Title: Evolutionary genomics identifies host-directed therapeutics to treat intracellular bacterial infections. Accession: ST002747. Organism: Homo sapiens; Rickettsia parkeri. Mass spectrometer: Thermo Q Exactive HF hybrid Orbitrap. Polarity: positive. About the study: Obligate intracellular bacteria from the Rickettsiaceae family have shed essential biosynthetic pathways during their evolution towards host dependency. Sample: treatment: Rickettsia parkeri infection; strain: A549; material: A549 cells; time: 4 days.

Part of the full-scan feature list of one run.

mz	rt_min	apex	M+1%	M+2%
1532.1893	6.39	1.4e6	-	-
605.4552	6.39	1.1e6	-	-
549.4878	6.40	3.3e6	-	-
312.2612	6.40	1.2e6	-	-
659.5981	6.40	1.1e6	-	-
624.6401	6.40	8.5e5	-	-
823.4692	6.40	8.2e5	-	-
804.5914	6.41	1.0e7	49	16
766.5766	6.41	5.0e6	-	-
589.4804	6.41	3.8e6	37	-
1546.1887	6.41	1.3e6	-	-
538.5393	6.41	1.2e6	-	-
915.7518	6.41	1.1e6	78	-
611.6457	6.41	1.9e6	-	-
1548.1334	6.41	1.8e6	-	-
721.5927	6.41	1.7e6	-	-
436.2543	6.41	1.1e6	-	-
666.5142	6.41	9.2e5	-	-
819.5951	6.42	6.9e6	19	-
836.6140	6.42	5.5e6	59	-
872.6872	6.42	4.0e6	66	-
820.6199	6.42	1.7e6	-	-
579.5357	6.42	1.6e6	-	-
1592.1999	6.42	1.4e6	109	-
890.6630	6.43	9.3e6	58	21
750.5593	6.43	4.5e6	-	-
549.5439	6.43	2.9e6	-	-
1282.8437	6.43	2.6e6	41	-
836.6547	6.43	1.7e6	-	-
588.5338	6.43	1.5e6	-	-
785.5869	6.43	8.4e5	-	-
616.5003	6.43	2.7e6	-	-
878.6632	6.43	2.0e6	60	-
856.6903	6.43	1.6e6	-	-
665.5124	6.43	1.4e6	-	-
787.6711	6.44	8.1e6	37	-
833.6503	6.44	1.8e6	-	-
340.2929	6.44	1.3e6	-	-
638.6561	6.44	9.7e5	-	-
718.5392	6.44	8.2e5	-	-
548.5404	6.45	8.1e6	-	-
846.6413	6.45	5.3e6	63	-
1281.8418	6.45	3.4e6	-	-
862.6297	6.45	1.6e6	-	-
854.6736	6.45	1.5e6	68	-
615.4965	6.45	6.0e6	-	-
631.4707	6.45	1.6e6	-	-
1182.9891	6.45	1.6e6	-	-
1474.1200	6.45	1.6e6	102	-
719.5772	6.45	1.3e6	-	-
697.3664	6.45	1.3e6	-	-
1517.1400	6.45	1.2e6	-	-
1594.2160	6.45	1.1e6	-	-
339.2892	6.46	6.0e6	-	-
311.2578	6.46	4.4e6	-	-
575.5030	6.46	4.3e6	55	-
1466.1151	6.46	2.4e6	94	50
593.5148	6.46	1.2e6	-	-
643.5304	6.46	9.5e5	-	-
761.6555	6.47	8.2e6	49	18
1524.1360	6.47	4.7e6	99	-
1557.2320	6.47	3.7e6	76	52
782.6511	6.47	1.9e6	69	-
550.5557	6.47	1.5e6	36	-
1590.1626	6.47	1.3e6	91	-
1495.9458	6.47	8.3e5	-	-
760.5851	6.47	9.7e6	-	-
837.6855	6.47	8.9e6	51	-
301.7914	6.47	6.8e6	-	-
756.6337	6.47	1.8e6	57	-
1476.1320	6.47	1.3e6	-	-
1516.1332	6.47	1.3e6	-	-
1589.2248	6.47	1.1e6	-	-
1531.2103	6.47	8.9e5	-	-
1542.1826	6.48	5.8e6	96	-
717.5630	6.48	5.5e6	52	-
1560.1937	6.48	5.3e6	101	54
313.2736	6.48	3.1e6	-	-
1550.1935	6.48	1.6e6	81	-
1532.2033	6.48	1.6e6	105	-
898.6994	6.48	1.5e6	-	-
1564.1542	6.48	8.6e5	93	-
1534.1779	6.49	3.1e6	90	55
688.5504	6.49	9.0e5	-	-
847.6895	6.49	3.5e6	-	-
746.2051	6.49	1.7e6	-	-
1181.9854	6.49	1.6e6	-	-
1586.2099	6.50	4.2e6	100	48
768.5519	6.50	3.4e6	-	-
833.6739	6.50	2.6e6	58	-
1548.1968	6.50	2.0e6	95	-
747.7270	6.50	1.5e6	-	-
746.9567	6.50	1.4e6	-	-
827.6324	6.50	1.4e6	-	-
1514.1184	6.50	1.4e6	93	-
745.3966	6.50	1.2e6	67	-
510.5248	6.51	3.1e6	-	-
613.5543	6.51	1.9e6	30	-
1462.1224	6.51	1.9e6	104	-
1508.1449	6.51	1.5e6	91	48
1339.0763	6.51	1.4e6	129	-
1530.1539	6.51	1.1e6	-	-
1209.0043	6.51	1.0e6	-	-
716.5593	6.51	1.1e7	-	-
746.1910	6.51	1.7e6	-	-
848.6932	6.51	1.5e6	-	-
769.5925	6.51	9.8e5	-	-
1469.9280	6.52	3.8e6	60	25
1485.9524	6.52	3.8e6	-	-
839.6903	6.52	1.7e6	-	-
733.5572	6.52	1.5e6	-	-
1487.9569	6.52	1.3e6	-	-
775.5951	6.52	8.4e5	-	-
784.5854	6.53	6.8e6	47	-
1154.7610	6.53	1.2e6	-	-
511.5282	6.53	1.2e6	-	-
821.6521	6.53	1.1e6	-	-
769.5551	6.53	1.7e6	-	-
1208.0038	6.53	1.1e6	-	-
1468.9256	6.54	4.4e6	-	-
1526.1537	6.54	3.9e6	92	45
1486.9549	6.54	3.3e6	-	-
818.6419	6.54	2.5e6	56	-
874.6690	6.54	1.9e6	83	-
1542.1524	6.54	1.8e6	-	-
391.2842	6.54	1.1e6	-	-
592.5668	6.54	1.1e6	-	-
1518.1814	6.55	7.7e6	-	-
1520.1787	6.55	3.1e6	-	-
808.6663	6.55	3.0e6	66	-
1291.8602	6.55	1.3e6	-	-
337.2738	6.55	1.2e6	-	-
601.5193	6.55	1.2e6	-	-
1529.1690	6.55	1.0e6	-	-
778.6223	6.55	9.8e5	-	-
301.7929	6.56	3.4e6	-	-
1595.2193	6.56	1.1e6	-	-
774.5926	6.56	4.5e6	-	-
916.6799	6.56	3.1e6	75	21
856.6911	6.56	2.2e6	55	-
641.5116	6.56	1.4e6	52	-
943.6972	6.56	9.1e5	-	-
618.5821	6.56	8.5e5	-	-
742.5750	6.57	3.9e6	51	-
829.6469	6.57	3.3e6	-	-
1553.2075	6.57	2.4e6	-	-
820.6208	6.57	2.2e6	47	-
1292.8644	6.57	1.1e6	-	-
1570.2524	6.58	7.6e6	105	-
772.9969	6.58	1.1e6	-	-
496.5089	6.58	9.0e5	-	-
795.6064	6.58	3.9e6	-	-
1560.2337	6.58	1.2e6	-	-
521.5126	6.58	1.1e6	-	-
860.7287	6.58	9.7e5	-	-
1584.2569	6.58	9.4e5	94	-
1574.2558	6.59	2.5e6	-	-
873.7427	6.59	1.5e6	-	-
648.5560	6.59	1.1e6	-	-
1282.8719	6.60	2.2e6	81	38
772.2306	6.60	1.7e6	98	-
1596.2581	6.60	1.5e6	-	-
1495.1900	6.60	1.2e6	-	-
631.5663	6.60	1.2e6	-	-
757.5906	6.61	7.6e6	-	-
734.5694	6.61	2.5e6	41	-
859.7261	6.61	1.4e6	-	-
773.8428	6.61	1.3e6	-	-
748.2423	6.61	1.2e6	-	-
942.6953	6.61	1.2e6	-	-
734.6105	6.61	9.7e5	-	-
848.6149	6.61	3.0e6	43	34
1575.2515	6.61	2.2e6	-	-
1506.2038	6.61	1.3e6	-	-
773.0300	6.61	1.1e6	-	-
825.6872	6.62	7.9e6	68	21
794.6043	6.62	7.1e6	-	-
810.6373	6.62	5.8e6	40	-
858.6213	6.62	2.1e6	-	-
1494.1889	6.62	1.6e6	-	-
770.6039	6.63	8.3e6	55	-
806.6753	6.63	5.4e6	40	-
823.6402	6.63	4.8e6	-	-
748.2544	6.63	2.1e6	50	-
747.4421	6.63	1.4e6	-	-
771.3865	6.63	9.5e5	-	-
748.9823	6.63	1.6e6	-	-
749.7806	6.63	1.3e6	-	-
731.5776	6.63	1.0e6	-	-
840.5998	6.63	9.2e5	-	-
1526.1711	6.64	3.6e6	102	-
1551.2586	6.64	2.5e6	-	-
1576.2619	6.64	2.3e6	86	43
749.0074	6.64	1.8e6	-	-
849.7422	6.64	1.4e6	-	-
835.7258	6.64	1.2e6	62	-
1562.2433	6.64	1.1e6	68	-
822.6367	6.65	8.7e6	-	-
782.6022	6.65	6.8e6	48	-
804.5901	6.65	2.2e6	59	-
1588.2620	6.65	1.9e6	92	55
712.5873	6.65	1.4e6	-	-
639.6597	6.65	9.2e5	-	-
1502.1896	6.65	7.8e6	115	58
642.5459	6.65	2.0e6	-	-
896.6389	6.65	8.1e5	-	-
829.6477	6.66	4.2e6	17	-
301.7878	6.66	3.8e6	-	-
869.6729	6.66	1.1e6	-	-
1583.2331	6.66	9.2e5	-	-
687.5749	6.67	2.0e6	-	-
654.6785	6.67	1.9e6	-	-
775.8641	6.67	1.9e6	-	-
773.3947	6.67	1.4e6	-	-
1150.7836	6.67	1.2e6	-	-
363.2893	6.67	1.0e6	-	-
1500.1419	6.67	9.3e5	-	-
1134.7884	6.68	7.0e6	57	23
1554.2185	6.68	3.7e6	-	-
613.5554	6.68	2.7e6	38	-
1534.1567	6.68	1.9e6	95	73
1552.1902	6.68	2.0e6	-	-
605.5850	6.68	1.8e6	26	-
668.5621	6.68	1.1e6	-	-
612.5537	6.68	1.0e6	-	-
1508.1404	6.69	6.2e6	102	55
787.6711	6.69	4.0e6	-	-
686.5714	6.69	3.8e6	-	-
610.6252	6.69	2.4e6	55	-
1576.2897	6.69	2.3e6	-	-
638.6559	6.69	2.2e6	-	-
855.7005	6.69	1.7e6	-	-
1109.7770	6.69	1.4e6	57	-
774.2727	6.69	1.3e6	-	-
486.2978	6.69	1.1e6	-	-
1572.2675	6.70	5.1e6	87	-
833.6940	6.70	4.6e6	-	-
776.5602	6.70	3.6e6	32	-
1555.2241	6.70	2.9e6	78	-
587.5486	6.70	1.6e6	-	-
875.7577	6.70	1.6e6	69	-
1584.2409	6.70	9.3e5	-	-
504.3085	6.70	9.2e5	-	-
301.7967	6.70	3.1e6	-	-
861.7419	6.70	2.3e6	-	-
807.6107	6.70	1.9e6	-	-
1151.8123	6.70	1.5e6	72	-
776.0290	6.70	1.5e6	-	-
648.5566	6.70	9.3e5	-	-
313.2736	6.70	9.1e5	-	-
854.6633	6.71	6.9e6	45	-
774.2279	6.71	1.8e6	55	-
856.6976	6.71	1.7e6	54	-
810.6010	6.71	1.1e6	-	-
624.6410	6.71	1.0e6	51	-
774.9817	6.71	8.8e5	-	-
832.6907	6.72	9.0e6	-	-
812.6540	6.72	9.0e6	26	-
1108.7728	6.72	2.0e6	-	-
769.5945	6.72	1.9e6	-	-
775.0470	6.72	1.7e6	-	-
818.6734	6.72	1.3e6	68	-
1580.2301	6.72	1.1e6	51	-
821.6214	6.72	9.7e5	-	-
834.6955	6.73	1.7e6	-	-
862.7452	6.73	1.3e6	-	-
1415.1432	6.73	8.3e5	87	-
774.5725	6.73	4.0e6	-	-
832.6088	6.73	1.7e6	-	-
1423.1470	6.73	1.6e6	78	57
598.5409	6.73	1.4e6	-	-
812.5917	6.73	1.2e6	-	-
853.6778	6.74	9.9e5	-	-
438.3790	6.74	8.2e5	-	-
914.6628	6.75	9.0e5	-	-
846.6356	6.75	1.2e6	56	-
386.2771	6.75	9.4e5	-	-
895.6899	6.75	9.0e5	-	-
794.6427	6.76	6.9e6	61	-
750.5600	6.76	5.7e6	61	-
764.5747	6.76	5.6e6	57	-
872.6502	6.76	9.4e5	-	-
833.6105	6.76	8.9e5	-	-
649.5169	6.77	1.0e7	48	14
667.5276	6.77	2.3e6	45	-
641.5119	6.77	2.2e6	47	-
665.4909	6.77	2.2e6	43	-
1276.0454	6.77	1.0e6	67	-
728.6562	6.77	8.4e5	-	-
704.5590	6.78	6.6e6	43	-
609.5248	6.78	3.6e6	-	-
385.2738	6.78	3.3e6	-	-
311.2368	6.78	2.3e6	34	-
675.5328	6.78	1.8e6	48	-
1506.2134	6.78	1.2e6	-	-
658.5778	6.78	8.4e5	-	-
820.6578	6.78	8.1e5	-	-
653.5508	6.78	3.7e6	47	17
624.5568	6.78	2.6e6	51	-
787.6394	6.78	1.2e6	-	-
424.3632	6.78	9.0e5	-	-
635.5409	6.78	8.2e5	-	-
1504.2045	6.79	2.2e6	-	-
876.6855	6.79	1.4e6	67	-
858.7053	6.80	3.9e6	56	15
918.6936	6.80	3.6e6	-	-
1531.2253	6.80	3.0e6	53	23
916.6799	6.80	2.3e6	66	-
799.6731	6.80	6.2e6	-	-
1460.1431	6.80	3.3e6	-	-
796.6626	6.80	1.7e6	43	-
942.6969	6.80	1.3e6	-	-
1528.1721	6.81	9.0e5	122	-
762.6366	6.82	9.7e6	49	14
1486.1564	6.82	1.1e6	84	-
1587.3172	6.83	4.0e6	96	44
1461.1447	6.83	3.2e6	38	-
589.5551	6.83	2.4e6	37	-
812.3488	6.83	2.4e6	46	-
781.5948	6.84	4.9e6	-	-
806.6073	6.84	3.6e6	-	-
1571.2724	6.84	1.4e6	-	-
813.2636	6.85	4.8e6	203	-
871.7360	6.85	3.1e6	46	-
814.0863	6.85	2.6e6	-	-
815.0048	6.85	2.6e6	-	-
814.1321	6.85	2.0e6	65	-
973.7397	6.85	1.5e6	-	-
1593.2700	6.85	1.5e6	73	-
815.6003	6.85	1.4e6	-	-
836.6219	6.85	8.5e5	-	-
1562.3017	6.85	8.2e5	-	-
768.5895	6.85	4.0e6	-	-
1517.2382	6.85	3.5e6	92	-
814.2831	6.85	1.7e6	-	-
686.5714	6.86	5.0e6	52	-
706.5756	6.86	3.8e6	-	-
814.2602	6.86	2.3e6	200	-
815.7803	6.86	1.4e6	-	-
814.0556	6.86	1.3e6	-	-
972.7352	6.87	2.6e6	-	-
1231.5141	6.87	1.1e6	-	-
780.5916	6.88	1.0e7	-	-
1519.2438	6.88	2.0e6	-	-
816.0077	6.88	1.5e6	-	-
1567.2457	6.88	8.2e5	94	-
1578.3012	6.88	1.2e6	-	-
845.7194	6.88	8.3e5	-	-
819.6957	6.88	8.2e5	-	-
301.7890	6.89	4.0e6	-	-
1574.3369	6.89	2.9e6	114	60
1569.2665	6.89	2.4e6	109	-
707.5785	6.89	1.4e6	-	-
851.6363	6.89	1.2e6	-	-
747.5739	6.89	1.0e6	-	-
786.3991	6.89	8.3e5	-	-
788.0550	6.90	1.2e6	-	-
809.6509	6.90	6.5e6	46	18
301.7965	6.90	3.6e6	-	-
874.6423	6.90	3.4e6	22	-
646.5982	6.90	2.7e6	34	-
946.7208	6.90	1.2e6	-	-
787.2675	6.90	1.2e6	-	-
611.5619	6.90	1.1e6	-	-
786.6382	6.91	8.0e6	-	-
880.6783	6.91	1.4e6	-	-
832.6568	6.91	8.6e5	-	-
1548.2275	6.91	8.5e5	108	-
812.6551	6.92	4.6e6	-	-
662.6072	6.92	3.0e6	34	-
812.6157	6.92	1.6e6	-	-
641.5120	6.92	1.3e6	66	-
644.5986	6.92	1.1e6	-	-
618.5826	6.92	1.0e6	54	-
538.5391	6.93	1.2e6	-	-
874.6998	6.93	4.2e6	48	-
636.5921	6.93	2.2e6	-	-
1572.2358	6.93	1.0e6	-	-
754.5748	6.93	9.5e5	73	-
363.2894	6.93	8.5e5	-	-
475.4149	6.95	1.1e7	38	6
419.3521	6.95	4.2e6	25	-
531.4772	6.95	2.3e6	46	-
576.5359	6.95	1.2e6	-	-
632.5986	6.95	1.2e6	-	-
718.5752	6.95	1.1e6	-	-
569.4336	6.95	9.8e5	-	-
732.5541	6.96	1.7e6	50	-
861.6832	6.96	1.6e6	60	-
621.6015	6.96	8.2e5	-	-
838.6302	6.97	5.2e6	55	-
783.6544	6.97	2.7e6	30	-
664.6243	6.97	1.2e6	-	-
1574.2389	6.97	9.9e5	-	-
900.7177	6.97	3.3e6	54	18
945.7150	6.97	8.7e5	-	-
851.6727	6.98	4.3e6	-	-
820.6569	6.98	3.7e6	56	-
651.5322	6.98	3.3e6	43	-
819.6901	6.98	2.9e6	17	-
